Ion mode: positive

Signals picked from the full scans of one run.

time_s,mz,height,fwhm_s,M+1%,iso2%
643,272.936,8.1e3,4,-,-
643,273.955,6.2e3,4,-,-
643,154.004,5.2e3,14,-,-
643,282.907,4.3e3,8,-,-
643,148.977,6.6e3,17,-,-
643,290.945,3.4e3,25,-,-
644,338.901,3.2e3,16,28,-
645,176.555,4.2e3,12,-,-
645,168.024,4.1e3,14,-,-
645,102.013,3.9e3,22,-,-
645,171.993,1.6e4,20,-,-
645,226.955,4.0e3,7,-,-
646,279.092,7.4e3,20,-,-
647,363.897,3.3e3,20,-,-
647,261.898,5.2e3,5,-,-
647,158.484,3.1e3,6,-,-
648,156.970,3.1e3,3,-,-
648,218.977,1.2e4,8,-,-
649,302.928,7.5e3,19,-,-
649,115.978,5.3e3,39,-,-
649,236.939,8.9e3,22,-,-
649,234.949,5.0e3,2,-,-
650,279.913,3.6e3,6,-,-
651,199.977,4.7e3,19,-,-
651,210.936,3.3e3,21,-,-
652,230.893,1.8e4,2,-,-
653,276.895,9.8e3,11,-,-
653,210.936,3.3e3,21,-,-
653,288.920,3.7e3,8,-,-
653,175.535,3.5e3,25,-,-
653,176.555,3.3e3,26,-,-
653,157.464,3.1e3,28,-,-
653,276.899,9.9e3,3,-,-
654,318.898,9.2e3,25,-,-
654,158.482,3.3e3,23,-,-
655,334.871,6.2e3,23,-,-
655,155.991,5.3e3,8,-,-
655,230.889,1.8e4,42,-,-
655,202.997,3.5e3,21,-,-
655,246.861,3.3e3,8,-,-
